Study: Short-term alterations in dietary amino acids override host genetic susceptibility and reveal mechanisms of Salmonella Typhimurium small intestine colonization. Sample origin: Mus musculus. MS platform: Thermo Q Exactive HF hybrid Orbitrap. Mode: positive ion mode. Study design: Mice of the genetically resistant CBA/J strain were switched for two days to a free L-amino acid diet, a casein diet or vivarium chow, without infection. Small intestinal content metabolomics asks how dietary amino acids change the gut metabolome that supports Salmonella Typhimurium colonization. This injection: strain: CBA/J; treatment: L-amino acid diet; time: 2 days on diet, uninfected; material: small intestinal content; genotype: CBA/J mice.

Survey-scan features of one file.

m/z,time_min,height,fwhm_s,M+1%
499.2917,2.08,1.0e6,15,-
516.3002,2.09,1.3e6,11,-
546.3547,2.09,1.1e6,16,-
551.3899,2.09,8.5e5,13,-
545.3428,2.09,5.4e5,14,-
524.3929,2.09,4.2e5,10,-
498.2882,2.10,3.5e6,16,-
534.3093,2.10,1.8e6,13,31
485.2873,2.10,5.9e5,11,-
536.3252,2.12,8.4e5,15,-
192.0689,2.12,4.6e5,4,-
552.4027,2.12,7.4e5,8,-
517.3113,2.12,6.0e5,13,-
536.3711,2.12,4.4e5,14,-
74.0964,2.14,3.4e6,4,-
596.3428,2.14,4.2e5,9,-
511.3590,2.15,1.4e6,13,-
514.3024,2.15,9.1e5,11,-
220.1179,2.16,2.8e6,2,-
758.5691,2.16,5.9e5,19,-
513.2993,2.16,3.1e6,12,-
538.3865,2.16,1.1e6,11,-
703.5746,2.16,9.3e5,11,56
131.0906,2.16,4.3e5,13,-
542.3239,2.16,4.2e5,12,-
466.3291,2.17,9.0e5,10,-
496.3570,2.18,5.7e5,7,36
184.0734,2.18,1.0e6,10,5
122.0963,2.18,6.0e5,10,-
147.0441,2.18,5.3e5,5,16
527.3799,2.19,4.8e5,13,-
104.1070,2.19,4.2e5,9,-
528.2802,2.19,6.1e5,10,-
116.0705,2.20,5.0e5,2,-
438.2978,2.21,1.2e6,11,-
184.0734,2.21,1.2e6,5,-
102.1278,2.21,1.1e6,21,-
124.0843,2.21,4.3e5,12,-
127.0502,2.22,5.4e5,8,-
340.2593,2.22,5.3e5,7,22
538.4233,2.22,4.6e5,6,-
74.0964,2.22,3.2e6,5,-
518.3235,2.22,1.3e6,8,-
402.2849,2.22,1.2e6,8,26
124.0828,2.22,8.6e5,12,-
494.2569,2.22,6.0e5,11,-
514.2656,2.23,1.2e6,8,30
508.3759,2.23,5.1e5,11,31
464.3132,2.23,4.8e5,12,-
499.3481,2.24,8.0e5,12,-
522.2861,2.24,7.7e5,28,-
494.3242,2.25,3.2e6,12,30
482.3605,2.25,8.5e5,12,25
510.3918,2.25,8.0e5,7,38
508.3397,2.25,9.9e5,13,29
573.2842,2.25,4.7e5,8,-
102.1278,2.26,9.5e5,3,-
102.1278,2.27,9.9e5,8,-
556.2574,2.29,2.7e6,9,-
522.3368,2.29,9.9e5,6,28
500.3579,2.29,4.8e5,13,36
331.2048,2.29,1.6e6,12,-
118.0861,2.29,4.0e5,58,-
468.1801,2.30,4.6e5,6,-
557.2608,2.31,8.3e5,9,-
139.0502,2.32,1.7e6,1,-
480.3084,2.34,1.5e6,14,-
561.3370,2.34,8.0e5,9,-
517.3518,2.35,5.5e5,16,-
516.2894,2.35,4.7e5,11,-
517.3492,2.35,4.5e5,6,-
498.2684,2.36,6.2e5,13,-
238.1073,2.36,8.9e5,8,16
545.3616,2.37,4.7e5,16,-
981.6203,2.37,9.0e5,8,55
126.0219,2.37,4.9e5,8,-
995.5692,2.37,1.7e6,12,-
121.0396,2.38,7.4e5,2,-
516.2793,2.39,4.0e5,13,-
301.1181,2.39,4.0e5,9,-
481.3115,2.40,4.4e5,13,-
478.2622,2.40,5.6e5,33,-
580.3513,2.41,2.5e6,17,-
140.0535,2.41,1.8e6,6,-
996.5725,2.41,1.2e6,12,-
1016.6270,2.41,6.8e5,11,62
129.3305,2.41,6.1e5,18,-
91.0545,2.41,4.5e5,14,-
638.3467,2.41,8.5e5,6,40
499.3199,2.41,5.7e5,16,-
1002.6046,2.41,3.9e5,14,-
498.2788,2.41,6.2e5,13,-
466.2787,2.42,1.2e6,18,-
1014.5829,2.42,1.1e6,17,38
621.2652,2.42,1.0e6,7,36
573.3568,2.42,6.6e5,15,-
462.2669,2.42,4.4e5,13,-
502.2996,2.43,1.5e6,20,33
468.3084,2.43,1.2e6,14,-
151.0754,2.43,1.2e6,4,-
581.3547,2.43,8.3e5,18,-
997.5814,2.43,4.4e5,12,-
870.5544,2.43,4.0e5,11,-
484.2998,2.43,8.5e5,18,16
1013.5794,2.44,1.9e6,17,-
1001.6061,2.44,1.1e6,16,-
246.1601,2.44,9.0e5,13,-
1030.6061,2.44,8.3e5,13,75
517.3534,2.44,6.9e5,9,22
467.2821,2.44,4.1e5,13,-
484.2892,2.44,8.2e5,18,37
468.3447,2.46,1.6e6,8,28
502.2549,2.46,2.5e6,9,17
151.0754,2.46,1.6e6,5,11
533.3159,2.48,2.6e6,31,-
480.2779,2.48,1.1e6,20,33
982.5189,2.48,6.8e5,8,-
126.0219,2.48,5.1e5,5,-
345.1080,2.48,4.9e5,10,-
531.2859,2.48,4.2e5,17,-
575.3726,2.48,6.2e5,12,31
457.3382,2.48,5.6e5,13,-
191.1067,2.48,4.6e5,9,16
478.2926,2.48,4.2e5,13,-
506.3067,2.48,4.0e5,11,-
289.1797,2.48,3.9e5,8,-
556.3301,2.48,1.1e6,14,28
482.2147,2.49,1.1e6,10,-
527.2599,2.49,6.5e5,8,36
497.3043,2.49,4.8e5,14,39
454.2927,2.49,2.3e6,14,29
528.2800,2.49,4.9e5,8,-
305.1746,2.49,4.9e5,8,22
92.0372,2.50,9.2e5,23,-
542.2417,2.52,5.1e5,9,-
151.0755,2.52,1.2e6,2,-
760.5848,2.53,5.2e5,25,45
358.2698,2.54,6.3e5,11,-
74.0964,2.56,2.9e6,7,-
504.3183,2.56,1.4e6,14,15
151.0754,2.57,6.1e5,2,-
74.0964,2.58,2.9e6,1,-
560.3357,2.58,7.3e5,5,-
74.0964,2.59,2.9e6,1,-
450.2671,2.60,5.0e5,14,32
546.3204,2.60,4.6e5,6,32
566.3359,2.61,5.1e5,16,34
74.0964,2.64,3.4e6,6,-
92.0372,2.64,7.5e5,2,-
176.0741,2.66,5.0e5,9,8
100.1122,2.66,5.7e5,8,-
124.0393,2.67,9.7e5,5,-
486.2881,2.69,4.5e5,20,-
555.3097,2.70,4.9e5,10,-
204.1231,2.72,7.7e5,9,-
559.3410,2.72,5.4e5,18,40
332.1814,2.72,3.9e5,6,-
261.1445,2.73,2.2e6,6,12
136.0618,2.73,1.1e6,1,-
132.1019,2.73,4.9e5,6,9
500.3579,2.74,3.9e5,16,-
315.1914,2.75,8.6e5,6,18
466.3163,2.75,9.8e5,9,30
116.0705,2.75,4.6e5,2,-
136.0619,2.76,2.4e6,1,-
483.3429,2.76,5.7e5,8,35
1027.5588,2.77,4.8e5,11,69
468.1990,2.77,4.7e5,11,29
536.2651,2.77,1.1e6,13,35
92.0372,2.77,7.3e5,3,-
786.6005,2.77,4.1e5,30,-
247.1733,2.78,4.9e5,9,-
378.2386,2.78,4.8e5,10,-
443.3227,2.78,4.8e5,16,-
514.2660,2.78,4.2e5,11,30
177.0911,2.79,5.7e5,11,14
491.1886,2.79,8.8e5,10,-
92.0372,2.79,6.7e5,2,-
253.1066,2.83,5.9e5,9,11
92.0372,2.83,8.4e5,4,-
97.0762,2.83,6.5e5,14,-
390.2120,2.83,5.7e5,11,-
553.2941,2.83,4.9e5,10,29
373.2081,2.83,4.9e5,6,18
630.4211,2.83,3.8e5,12,-
329.1706,2.84,6.1e5,6,18
344.2067,2.85,4.4e5,8,26
162.0761,2.88,3.9e5,19,-
116.0705,2.89,5.1e5,14,-
92.0372,2.90,7.4e5,2,-
263.1026,2.93,5.2e5,5,15
302.1961,2.94,9.8e5,7,18
134.1175,2.94,4.3e5,7,-
492.2918,2.94,4.1e5,8,-
74.0964,2.96,2.5e6,6,-
92.0372,2.96,8.1e5,4,9
210.1144,2.96,4.3e5,5,-
344.2543,2.97,1.3e6,14,-
504.2071,2.97,4.5e5,7,-
533.3448,2.97,7.0e5,3,-
